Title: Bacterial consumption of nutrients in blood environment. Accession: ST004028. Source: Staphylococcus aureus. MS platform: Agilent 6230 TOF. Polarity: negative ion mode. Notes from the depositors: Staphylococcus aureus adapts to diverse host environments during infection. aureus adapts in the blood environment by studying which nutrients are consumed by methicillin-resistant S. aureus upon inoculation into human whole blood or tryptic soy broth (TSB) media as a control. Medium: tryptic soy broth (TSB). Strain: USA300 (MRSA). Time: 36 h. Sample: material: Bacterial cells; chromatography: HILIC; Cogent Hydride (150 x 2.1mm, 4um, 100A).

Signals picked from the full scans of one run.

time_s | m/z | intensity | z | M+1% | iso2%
230 | 608.273 | 8.2e3 | - | - | -
231 | 420.131 | 5.1e4 | - | - | -
231 | 321.084 | 2.8e4 | - | - | -
231 | 652.301 | 2.6e4 | - | - | -
231 | 362.108 | 2.0e4 | - | - | -
231 | 430.196 | 1.5e4 | - | - | -
231 | 651.219 | 1.0e4 | - | - | -
231 | 644.256 | 9.4e3 | - | - | -
231 | 584.244 | 8.1e3 | - | - | -
231 | 431.166 | 7.5e3 | - | - | -
231 | 498.308 | 7.4e3 | - | - | -
231 | 601.252 | 7.1e3 | - | - | -
232 | 818.449 | 2.3e4 | 1 | 33 | -
232 | 301.125 | 1.6e4 | - | - | -
232 | 413.195 | 1.2e4 | - | - | -
232 | 622.309 | 1.0e4 | - | - | -
232 | 985.445 | 1.0e4 | - | - | -
232 | 534.295 | 9.7e3 | - | - | -
232 | 281.079 | 9.5e3 | - | - | -
232 | 576.302 | 8.9e3 | - | - | -
232 | 111.869 | 6.6e3 | - | - | -
233 | 495.298 | 3.4e4 | 1 | 39 | -
233 | 471.268 | 3.1e4 | - | - | -
233 | 419.136 | 3.1e4 | - | - | -
233 | 529.248 | 2.5e4 | - | - | -
233 | 336.139 | 2.4e4 | - | - | -
233 | 422.129 | 2.0e4 | - | - | -
233 | 275.091 | 1.8e4 | - | - | -
233 | 724.374 | 1.8e4 | - | - | -
233 | 324.098 | 1.7e4 | - | - | -
233 | 432.180 | 1.6e4 | - | - | -
233 | 591.244 | 1.6e4 | - | - | -
233 | 208.964 | 1.5e4 | - | - | -
233 | 577.333 | 1.4e4 | - | - | -
233 | 325.179 | 1.3e4 | - | - | -
233 | 372.179 | 1.3e4 | - | - | -
233 | 337.125 | 1.3e4 | - | - | -
233 | 320.124 | 1.2e4 | - | - | -
233 | 423.174 | 1.1e4 | - | - | -
233 | 472.235 | 1.1e4 | - | - | -
233 | 579.229 | 8.7e3 | - | - | -
233 | 447.190 | 8.5e3 | - | - | -
233 | 355.107 | 7.9e3 | - | - | -
233 | 625.307 | 7.7e3 | - | - | -
233 | 133.009 | 7.6e3 | - | - | -
233 | 734.392 | 6.8e3 | - | - | -
233 | 264.996 | 6.6e3 | - | - | -
233 | 641.172 | 6.1e3 | - | - | -
234 | 298.070 | 2.4e4 | - | - | -
234 | 400.159 | 1.7e4 | - | - | -
234 | 374.174 | 1.5e4 | - | - | -
234 | 300.052 | 1.3e4 | - | - | -
234 | 653.305 | 1.2e4 | - | - | -
234 | 478.215 | 1.1e4 | - | - | -
234 | 611.238 | 1.0e4 | - | - | -
234 | 592.267 | 9.7e3 | - | - | -
234 | 272.074 | 9.3e3 | - | - | -
234 | 181.021 | 8.6e3 | - | - | -
234 | 316.120 | 8.4e3 | - | - | -
234 | 280.074 | 7.8e3 | - | - | -
234 | 201.042 | 7.7e3 | - | - | -
234 | 623.306 | 7.5e3 | - | - | -
235 | 289.132 | 4.1e4 | - | - | -
235 | 352.124 | 1.3e4 | - | - | -
235 | 182.033 | 1.0e4 | - | - | -
235 | 578.311 | 9.8e3 | - | - | -
235 | 503.236 | 9.2e3 | - | - | -
235 | 589.276 | 8.8e3 | - | - | -
235 | 504.243 | 7.6e3 | - | - | -
235 | 557.261 | 7.5e3 | - | - | -
235 | 434.168 | 6.9e3 | - | - | -
235 | 296.082 | 6.8e3 | - | - | -
236 | 581.212 | 4.6e4 | - | - | -
236 | 464.213 | 4.0e4 | - | - | -
236 | 464.155 | 3.8e4 | - | - | -
236 | 450.143 | 3.0e4 | - | - | -
236 | 295.096 | 3.0e4 | - | - | -
236 | 599.526 | 2.9e4 | 1 | 43 | 39
236 | 465.227 | 2.7e4 | - | - | -
236 | 439.285 | 2.7e4 | - | - | -
236 | 509.244 | 2.6e4 | - | - | -
236 | 445.198 | 2.6e4 | - | - | -
236 | 315.144 | 2.3e4 | - | - | -
236 | 382.116 | 2.2e4 | - | - | -
236 | 468.212 | 1.9e4 | - | - | -
236 | 263.077 | 1.7e4 | - | - | -
236 | 452.145 | 1.6e4 | - | - | -
236 | 466.158 | 1.6e4 | - | - | -
236 | 427.217 | 1.5e4 | - | - | -
236 | 299.079 | 1.5e4 | - | - | -
236 | 502.252 | 1.5e4 | - | - | -
236 | 582.233 | 1.3e4 | - | - | -
236 | 354.135 | 1.2e4 | - | - | -
236 | 373.124 | 1.2e4 | - | - | -
236 | 460.179 | 1.1e4 | - | - | -
236 | 670.303 | 1.1e4 | - | - | -
236 | 338.123 | 1.1e4 | - | - | -
236 | 556.293 | 1.1e4 | - | - | -
236 | 491.224 | 1.0e4 | - | - | -
236 | 584.258 | 9.6e3 | - | - | -
236 | 294.087 | 9.5e3 | - | - | -
236 | 543.236 | 9.1e3 | - | - | -
236 | 576.312 | 9.0e3 | - | - | -
236 | 401.153 | 9.0e3 | - | - | -
236 | 602.285 | 8.7e3 | - | - | -
236 | 466.247 | 8.7e3 | - | - | -
236 | 626.547 | 8.6e3 | - | - | -
236 | 433.181 | 8.2e3 | - | - | -
236 | 548.279 | 8.1e3 | - | - | -
236 | 248.053 | 8.0e3 | - | - | -
236 | 431.173 | 7.9e3 | - | - | -
236 | 636.309 | 7.3e3 | - | - | -
236 | 606.293 | 7.0e3 | - | - | -
236 | 297.146 | 6.6e3 | - | - | -
236 | 147.029 | 6.5e3 | - | - | -
237 | 573.495 | 2.4e4 | 1 | 38 | -
237 | 572.499 | 2.3e4 | - | - | -
237 | 236.089 | 1.7e4 | - | - | -
237 | 247.090 | 1.7e4 | - | - | -
237 | 288.064 | 1.2e4 | - | - | -
237 | 512.268 | 1.1e4 | - | - | -
237 | 626.284 | 1.1e4 | - | - | -
237 | 624.294 | 9.0e3 | - | - | -
237 | 510.234 | 8.5e3 | - | - | -
237 | 566.163 | 8.4e3 | - | - | -
237 | 560.282 | 7.6e3 | - | - | -
237 | 268.091 | 7.5e3 | - | - | -
237 | 725.382 | 6.8e3 | - | - | -
238 | 376.176 | 1.6e4 | - | - | -
238 | 428.181 | 1.6e4 | - | - | -
238 | 371.135 | 8.5e3 | - | - | -
238 | 438.195 | 8.3e3 | - | - | -
239 | 378.170 | 3.1e4 | - | - | -
239 | 481.155 | 2.9e4 | - | - | -
239 | 511.259 | 1.8e4 | - | - | -
239 | 387.120 | 1.5e4 | - | - | -
239 | 392.142 | 1.4e4 | - | - | -
239 | 319.116 | 1.1e4 | - | - | -
239 | 308.102 | 1.1e4 | - | - | -
239 | 409.164 | 8.3e3 | - | - | -
239 | 567.273 | 7.5e3 | - | - | -
240 | 307.098 | 2.8e4 | - | - | -
240 | 405.115 | 1.2e4 | - | - | -
240 | 288.118 | 1.1e4 | - | - | -
240 | 272.067 | 8.3e3 | - | - | -
241 | 422.190 | 1.5e4 | - | - | -
241 | 447.201 | 1.1e4 | - | - | -
241 | 396.163 | 1.1e4 | - | - | -
241 | 669.385 | 1.1e4 | - | - | -
241 | 432.190 | 1.0e4 | - | - | -
241 | 291.096 | 9.2e3 | - | - | -
241 | 376.029 | 8.0e3 | - | - | -
241 | 290.115 | 7.7e3 | - | - | -
241 | 570.276 | 6.5e3 | - | - | -
242 | 287.121 | 3.6e4 | - | - | -
242 | 331.154 | 2.4e4 | - | - | -
242 | 481.240 | 2.2e4 | - | - | -
242 | 413.206 | 1.8e4 | - | - | -
242 | 456.206 | 1.7e4 | - | - | -
242 | 541.243 | 1.6e4 | - | - | -
242 | 360.165 | 1.5e4 | - | - | -
242 | 174.029 | 1.1e4 | - | - | -
242 | 517.212 | 8.1e3 | - | - | -
242 | 545.230 | 7.4e3 | - | - | -
242 | 274.031 | 7.4e3 | - | - | -
242 | 262.067 | 7.2e3 | - | - | -
242 | 585.256 | 6.9e3 | - | - | -
242 | 563.308 | 6.6e3 | - | - | -
243 | 388.201 | 3.2e4 | - | - | -
243 | 243.059 | 1.6e4 | - | - | -
243 | 536.272 | 1.2e4 | - | - | -
243 | 478.226 | 1.0e4 | - | - | -
243 | 711.258 | 8.5e3 | - | - | -
243 | 539.242 | 4.9e4 | - | - | -
243 | 337.147 | 2.8e4 | - | - | -
243 | 510.241 | 9.1e3 | - | - | -
243 | 210.068 | 7.2e3 | - | - | -
244 | 499.190 | 5.0e4 | 1 | 29 | -
244 | 360.168 | 1.6e4 | - | - | -
244 | 403.174 | 1.3e4 | - | - | -
244 | 534.280 | 1.1e4 | - | - | -
244 | 575.320 | 1.1e4 | - | - | -
244 | 306.094 | 1.0e4 | - | - | -
245 | 241.092 | 2.8e4 | - | - | -
245 | 447.207 | 1.3e4 | - | - | -
245 | 751.417 | 8.3e3 | - | - | -
245 | 335.076 | 8.2e3 | - | - | -
245 | 492.228 | 7.3e3 | - | - | -
245 | 400.237 | 6.9e3 | - | - | -
246 | 449.243 | 4.4e4 | - | - | -
246 | 305.083 | 3.9e4 | - | - | -
246 | 301.167 | 2.4e4 | - | - | -
246 | 165.023 | 2.2e4 | - | - | -
246 | 303.150 | 1.9e4 | - | - | -
246 | 269.055 | 1.4e4 | - | - | -
246 | 438.206 | 9.4e3 | - | - | -
247 | 426.245 | 4.5e4 | - | - | -
247 | 464.215 | 3.7e4 | - | - | -
247 | 464.154 | 2.8e4 | - | - | -
247 | 384.151 | 2.0e4 | - | - | -
247 | 773.247 | 1.5e4 | - | - | -
247 | 414.188 | 1.2e4 | - | - | -
247 | 496.304 | 1.2e4 | - | - | -
247 | 182.037 | 1.1e4 | - | - | -
247 | 174.026 | 1.0e4 | - | - | -
247 | 281.087 | 1.0e4 | - | - | -
247 | 600.276 | 9.2e3 | - | - | -
247 | 440.173 | 8.2e3 | - | - | -
247 | 795.225 | 7.5e3 | - | - | -
247 | 562.284 | 7.4e3 | - | - | -
247 | 585.254 | 7.0e3 | - | - | -
247 | 290.111 | 6.9e3 | - | - | -
248 | 408.160 | 1.8e4 | - | - | -
248 | 359.093 | 8.8e3 | - | - | -
248 | 345.179 | 8.3e3 | - | - | -
248 | 338.129 | 7.9e3 | - | - | -
248 | 784.397 | 7.3e3 | - | - | -
248 | 625.300 | 7.1e3 | - | - | -
249 | 355.091 | 5.0e4 | - | - | -
249 | 175.008 | 4.0e4 | - | - | -
249 | 252.035 | 1.5e4 | - | - | -
249 | 93.042 | 1.3e4 | - | - | -
249 | 346.155 | 1.1e4 | - | - | -
249 | 782.898 | 9.3e3 | 1 | 74 | -
249 | 154.970 | 8.6e3 | - | - | -
249 | 504.255 | 7.7e3 | - | - | -
249 | 632.354 | 7.6e3 | - | - | -
249 | 431.190 | 7.3e3 | - | - | -
250 | 329.150 | 3.7e4 | - | - | -
250 | 139.014 | 2.8e4 | - | - | -
250 | 486.252 | 2.0e4 | - | - | -
250 | 164.070 | 2.0e4 | - | - | -
250 | 197.997 | 1.5e4 | - | - | -
250 | 320.135 | 1.5e4 | - | - | -
250 | 470.201 | 1.2e4 | - | - | -
250 | 232.942 | 1.0e4 | - | - | -
250 | 320.055 | 1.0e4 | - | - | -
250 | 403.215 | 9.5e3 | - | - | -
250 | 306.106 | 9.3e3 | - | - | -
250 | 484.204 | 7.3e3 | - | - | -
251 | 417.120 | 2.4e4 | - | - | -
251 | 275.095 | 2.3e4 | - | - | -
251 | 243.132 | 2.2e4 | - | - | -
251 | 244.037 | 1.2e4 | - | - | -
251 | 347.139 | 9.8e3 | - | - | -
251 | 602.294 | 9.5e3 | - | - | -
251 | 600.287 | 7.8e3 | - | - | -
251 | 559.245 | 7.7e3 | - | - | -
252 | 603.265 | 2.8e4 | - | - | -
252 | 514.246 | 1.2e4 | - | - | -
252 | 211.034 | 9.1e3 | - | - | -
252 | 268.089 | 7.9e3 | - | - | -
253 | 485.255 | 5.3e4 | - | - | -
253 | 475.154 | 3.7e4 | 1 | 32 | -
253 | 538.356 | 3.7e4 | - | - | -
253 | 331.151 | 2.9e4 | - | - | -
253 | 511.130 | 1.9e4 | - | - | -
253 | 511.289 | 1.9e4 | - | - | -
253 | 263.096 | 1.8e4 | - | - | -
253 | 302.085 | 1.7e4 | - | - | -
253 | 538.235 | 1.7e4 | - | - | -
253 | 782.466 | 1.7e4 | 1 | 59 | -
253 | 594.288 | 1.7e4 | - | - | -
253 | 202.044 | 1.6e4 | - | - | -
253 | 219.045 | 1.5e4 | - | - | -
253 | 248.050 | 1.4e4 | - | - | -
253 | 128.034 | 1.4e4 | - | - | -
253 | 452.138 | 1.4e4 | - | - | -
253 | 281.090 | 1.3e4 | - | - | -
253 | 164.011 | 1.2e4 | - | - | -
253 | 383.134 | 1.0e4 | - | - | -
253 | 736.452 | 9.6e3 | - | - | -
253 | 535.246 | 9.0e3 | - | - | -
253 | 296.097 | 7.8e3 | - | - | -
253 | 899.412 | 7.2e3 | - | - | -
253 | 549.244 | 7.1e3 | - | - | -
253 | 638.309 | 6.9e3 | - | - | -
254 | 357.109 | 2.2e4 | - | - | -
254 | 405.192 | 2.2e4 | - | - | -
254 | 427.209 | 1.8e4 | - | - | -
254 | 649.512 | 1.7e4 | 1 | 42 | -
254 | 516.235 | 6.9e3 | - | - | -
255 | 390.132 | 3.3e4 | - | - | -
255 | 469.210 | 2.3e4 | - | - | -
255 | 604.258 | 1.4e4 | - | - | -
255 | 530.235 | 1.2e4 | - | - | -
255 | 746.408 | 1.2e4 | 1 | 64 | -
255 | 299.081 | 1.2e4 | - | - | -
255 | 65.999 | 1.2e4 | - | - | -
255 | 269.139 | 1.2e4 | - | - | -
255 | 273.123 | 1.1e4 | - | - | -
255 | 192.939 | 1.0e4 | - | - | -
255 | 590.299 | 7.6e3 | - | - | -
256 | 444.179 | 3.9e4 | - | - | -
256 | 350.126 | 3.8e4 | - | - | -
256 | 439.285 | 3.8e4 | 1 | 29 | -
256 | 166.016 | 3.5e4 | - | - | -
256 | 464.222 | 2.8e4 | - | - | -
256 | 301.137 | 2.6e4 | - | - | -
256 | 652.329 | 2.3e4 | 1 | 45 | -
256 | 263.997 | 2.3e4 | - | - | -
256 | 428.176 | 2.2e4 | - | - | -
256 | 322.124 | 2.1e4 | - | - | -
256 | 180.062 | 1.8e4 | - | - | -
256 | 291.100 | 1.8e4 | - | - | -
256 | 490.262 | 1.8e4 | - | - | -
256 | 711.330 | 1.7e4 | 1 | 46 | -
256 | 317.128 | 1.7e4 | - | - | -
256 | 320.122 | 1.7e4 | - | - | -
256 | 380.164 | 1.6e4 | - | - | -
256 | 654.311 | 1.6e4 | 1 | 57 | -
256 | 519.222 | 1.5e4 | - | - | -
256 | 266.102 | 1.5e4 | - | - | -
256 | 423.202 | 1.5e4 | - | - | -
256 | 359.104 | 1.5e4 | - | - | -
256 | 175.982 | 1.4e4 | - | - | -
256 | 404.195 | 1.3e4 | - | - | -
256 | 321.111 | 1.3e4 | - | - | -
256 | 578.296 | 1.2e4 | - | - | -
256 | 438.219 | 1.2e4 | - | - | -
256 | 532.242 | 1.2e4 | - | - | -
256 | 542.297 | 1.1e4 | - | - | -
256 | 832.460 | 1.1e4 | - | - | -
256 | 591.288 | 9.6e3 | - | - | -
256 | 318.119 | 9.2e3 | - | - | -
256 | 210.071 | 9.0e3 | - | - | -
256 | 595.289 | 8.7e3 | - | - | -
256 | 398.162 | 8.5e3 | - | - | -
256 | 313.096 | 8.4e3 | - | - | -
256 | 308.096 | 8.3e3 | - | - | -
256 | 279.992 | 8.1e3 | - | - | -
256 | 562.295 | 8.1e3 | - | - | -
256 | 609.287 | 7.5e3 | - | - | -
256 | 623.301 | 6.7e3 | - | - | -
256 | 545.236 | 6.5e3 | - | - | -
257 | 130.956 | 5.0e4 | - | - | -
257 | 370.089 | 3.4e4 | - | - | -
257 | 436.232 | 2.8e4 | - | - | -
257 | 376.187 | 2.7e4 | - | - | -
257 | 92.927 | 2.3e4 | - | - | -
257 | 166.061 | 2.1e4 | - | - | -
257 | 430.159 | 2.1e4 | - | - | -
257 | 416.141 | 2.1e4 | - | - | -
257 | 334.115 | 2.0e4 | - | - | -
257 | 466.251 | 1.8e4 | - | - | -
257 | 459.234 | 1.8e4 | - | - | -
257 | 94.924 | 1.7e4 | - | - | -
257 | 354.142 | 1.6e4 | - | - | -
257 | 502.261 | 1.6e4 | - | - | -
257 | 624.301 | 1.6e4 | - | - | -
257 | 598.287 | 1.5e4 | 1 | 51 | -
257 | 515.233 | 1.5e4 | 1 | 52 | -
257 | 618.308 | 1.3e4 | 1 | 60 | -
257 | 292.111 | 1.2e4 | - | - | -
257 | 576.316 | 1.2e4 | - | - | -
257 | 547.228 | 1.1e4 | - | - | -
257 | 316.044 | 1.0e4 | - | - | -
257 | 197.962 | 9.6e3 | - | - | -
257 | 411.123 | 9.5e3 | - | - | -
257 | 268.900 | 7.8e3 | - | - | -
257 | 561.280 | 7.3e3 | - | - | -
258 | 574.327 | 3.2e4 | - | - | -
258 | 466.141 | 2.7e4 | - | - | -
258 | 513.242 | 2.2e4 | - | - | -
258 | 495.224 | 2.2e4 | - | - | -
258 | 483.209 | 1.9e4 | 1 | 43 | -
258 | 146.964 | 1.8e4 | - | - | -
258 | 735.450 | 1.7e4 | - | - | -
258 | 408.175 | 1.7e4 | - | - | -
258 | 170.943 | 1.7e4 | - | - | -
258 | 468.214 | 1.5e4 | - | - | -
258 | 311.106 | 1.5e4 | - | - | -
258 | 522.246 | 1.3e4 | - | - | -
258 | 556.299 | 1.3e4 | - | - | -
258 | 604.268 | 1.2e4 | - | - | -
258 | 359.108 | 1.2e4 | - | - | -
258 | 468.137 | 1.2e4 | - | - | -
258 | 414.195 | 1.1e4 | - | - | -
258 | 656.295 | 1.1e4 | - | - | -
258 | 589.291 | 1.1e4 | - | - | -
258 | 383.129 | 1.1e4 | - | - | -
258 | 517.207 | 9.7e3 | - | - | -
258 | 387.180 | 8.9e3 | - | - | -
258 | 147.028 | 8.7e3 | - | - | -
258 | 203.060 | 8.1e3 | - | - | -
258 | 369.148 | 8.0e3 | - | - | -
258 | 563.302 | 6.8e3 | - | - | -
259 | 531.243 | 4.2e4 | 1 | 36 | 23
259 | 208.933 | 4.0e4 | - | - | -
259 | 437.229 | 3.9e4 | - | - | -
259 | 493.231 | 3.9e4 | - | - | -
259 | 230.011 | 3.8e4 | - | - | -
259 | 467.217 | 3.6e4 | - | - | -
259 | 477.254 | 3.3e4 | - | - | -
259 | 481.241 | 3.1e4 | - | - | -
259 | 417.213 | 2.5e4 | - | - | -
259 | 427.201 | 2.4e4 | - | - | -
259 | 119.946 | 2.3e4 | - | - | -
259 | 293.102 | 1.9e4 | - | - | -
259 | 302.090 | 1.8e4 | - | - | -
